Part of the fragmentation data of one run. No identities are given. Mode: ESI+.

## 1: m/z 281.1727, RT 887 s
data = {143.088: 5, 155.082: 6, 157.101: 8, 165.066: 4, 169.100: 33, 179.091: 7, 181.103: 12, 183.115: 11, 193.099: 6, 194.108: 13, 195.116: 46, 197.136: 6, 199.150: 9, 206.106: 4, 207.115: 15, 208.129: 5, 209.133: 91, 210.141: 16, 211.150: 7, 213.166: 6, 221.131: 18, 223.148: 100, 224.153: 4, 225.127: 30, 226.131: 11, 227.151: 4, 263.181: 7, 265.192: 12}

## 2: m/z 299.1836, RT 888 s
data = {81.067: 26, 93.068: 30, 95.087: 30, 105.068: 29, 107.086: 28, 119.083: 49, 121.099: 30, 131.084: 22, 137.063: 24, 145.101: 66, 157.103: 28, 159.117: 100, 169.100: 52, 171.116: 24, 183.115: 22, 185.131: 28, 195.119: 16, 197.129: 34, 199.147: 16, 209.130: 25, 211.147: 43, 221.137: 18, 223.147: 60, 225.168: 49, 227.179: 28, 239.145: 22, 253.197: 26, 263.178: 22}

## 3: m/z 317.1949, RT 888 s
data = {81.069: 59, 93.069: 22, 95.086: 35, 105.069: 25, 109.102: 21, 119.085: 44, 121.101: 39, 133.100: 24, 137.059: 32, 139.074: 18, 145.100: 44, 147.115: 17, 157.100: 24, 159.116: 88, 169.102: 35, 187.149: 19, 189.164: 100, 195.118: 16, 197.131: 18, 209.131: 57, 211.148: 35, 213.164: 16, 223.147: 54, 225.130: 29, 253.194: 29, 263.179: 23, 265.194: 19, 281.187: 16}

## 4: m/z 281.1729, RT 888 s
data = {155.086: 16, 159.119: 9, 167.081: 16, 169.100: 55, 179.084: 14, 181.101: 18, 183.119: 16, 185.124: 12, 193.100: 8, 194.106: 20, 195.114: 51, 196.125: 12, 197.129: 20, 197.165: 14, 199.147: 13, 207.115: 31, 208.126: 14, 209.131: 100, 210.137: 26, 211.152: 24, 213.174: 13, 221.128: 35, 223.151: 92, 224.151: 11, 225.127: 60, 248.157: 14, 263.179: 13, 265.194: 14}

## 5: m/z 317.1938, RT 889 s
data = {81.069: 51, 93.069: 21, 95.085: 36, 105.070: 31, 107.085: 24, 119.086: 55, 121.101: 37, 133.101: 27, 137.061: 34, 139.074: 19, 145.100: 47, 157.102: 19, 159.116: 95, 161.131: 17, 169.101: 35, 187.147: 22, 189.163: 100, 197.133: 22, 209.131: 58, 211.147: 40, 221.130: 19, 223.147: 52, 225.129: 33, 227.177: 16, 243.172: 18, 253.194: 23, 263.178: 27, 265.192: 16}

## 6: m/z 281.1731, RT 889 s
data = {143.085: 10, 155.082: 9, 157.104: 14, 169.102: 41, 170.105: 8, 171.123: 9, 181.100: 19, 183.120: 18, 193.095: 11, 195.118: 37, 197.129: 16, 199.150: 11, 207.119: 11, 208.123: 9, 209.131: 63, 210.140: 14, 211.150: 22, 212.153: 8, 213.155: 9, 221.129: 27, 223.148: 100, 224.148: 11, 225.126: 71, 233.124: 8, 236.162: 8, 253.196: 9, 263.182: 15, 265.204: 13}

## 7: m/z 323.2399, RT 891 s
data = {67.054: 14, 69.072: 23, 71.049: 60, 81.069: 39, 83.085: 16, 85.064: 19, 93.070: 19, 95.085: 45, 107.085: 50, 109.064: 25, 109.101: 100, 111.080: 26, 111.115: 14, 121.101: 87, 125.095: 20, 135.115: 23, 137.096: 24, 137.133: 14, 139.114: 30, 143.104: 15, 147.115: 21, 149.133: 27, 165.125: 13, 177.165: 55, 195.174: 35, 201.161: 35, 235.207: 14, 305.246: 78}

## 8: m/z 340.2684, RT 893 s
data = {69.069: 6, 71.049: 16, 81.071: 6, 85.066: 5, 93.070: 6, 95.083: 12, 99.078: 4, 107.085: 11, 109.101: 17, 111.083: 5, 121.099: 13, 122.106: 5, 123.117: 11, 125.092: 6, 137.100: 5, 139.110: 13, 143.108: 10, 147.115: 7, 149.133: 5, 157.118: 12, 177.163: 23, 195.171: 18, 201.159: 12, 235.201: 9, 269.231: 5, 287.243: 6, 305.244: 100, 306.251: 24}

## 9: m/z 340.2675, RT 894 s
data = {69.070: 10, 71.048: 26, 81.070: 9, 83.096: 6, 95.085: 15, 107.085: 10, 109.066: 7, 109.102: 13, 111.080: 15, 111.112: 6, 119.086: 9, 121.100: 28, 125.094: 9, 125.132: 8, 127.111: 8, 135.118: 9, 137.132: 7, 139.111: 15, 143.103: 15, 157.119: 13, 177.164: 22, 195.176: 21, 196.182: 6, 201.162: 14, 235.207: 17, 287.235: 7, 305.245: 100, 306.248: 23}

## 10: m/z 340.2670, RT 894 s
data = {69.070: 8, 71.048: 16, 81.069: 7, 85.063: 7, 93.072: 9, 95.086: 10, 107.085: 6, 109.065: 5, 109.101: 16, 111.079: 7, 121.101: 18, 125.096: 5, 125.132: 6, 135.114: 6, 137.094: 7, 139.112: 12, 143.104: 18, 145.098: 6, 149.132: 11, 157.118: 7, 177.161: 34, 195.177: 13, 201.166: 9, 213.161: 5, 235.207: 9, 287.247: 9, 305.246: 100, 306.250: 24}

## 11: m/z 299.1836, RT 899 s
data = {81.070: 26, 91.056: 17, 93.070: 34, 95.086: 31, 105.070: 54, 107.085: 34, 109.100: 32, 119.087: 34, 121.101: 22, 131.085: 35, 133.100: 22, 145.101: 61, 147.114: 30, 157.100: 27, 159.116: 100, 169.101: 29, 171.114: 21, 173.130: 54, 183.114: 19, 187.147: 19, 197.129: 24, 199.148: 16, 200.157: 24, 201.164: 17, 211.147: 18, 225.129: 22, 253.194: 26, 281.190: 23}

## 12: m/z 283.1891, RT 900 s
data = {69.069: 7, 83.086: 10, 143.085: 7, 155.084: 18, 157.097: 8, 169.102: 21, 170.103: 7, 171.112: 11, 179.083: 12, 183.115: 13, 193.097: 6, 194.109: 10, 195.117: 39, 196.124: 16, 197.131: 7, 199.143: 9, 208.128: 15, 209.132: 100, 210.138: 45, 211.149: 24, 213.165: 11, 223.147: 86, 224.151: 22, 225.168: 14, 227.145: 14, 227.184: 7, 250.168: 7, 265.195: 19}

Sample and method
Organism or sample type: Eremophila conglomerata
Mass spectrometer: micrOTOF-Q II
Study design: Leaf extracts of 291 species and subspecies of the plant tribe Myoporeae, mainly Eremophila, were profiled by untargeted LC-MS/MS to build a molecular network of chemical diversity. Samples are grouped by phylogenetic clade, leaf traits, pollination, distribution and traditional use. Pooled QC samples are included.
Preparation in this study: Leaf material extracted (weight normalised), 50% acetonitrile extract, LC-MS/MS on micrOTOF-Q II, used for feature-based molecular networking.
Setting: eremean
Material: leaf extract
Phylogenetic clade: h12
Data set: Plant tribe Myoporeae: 291 species and subspecies
Keywords: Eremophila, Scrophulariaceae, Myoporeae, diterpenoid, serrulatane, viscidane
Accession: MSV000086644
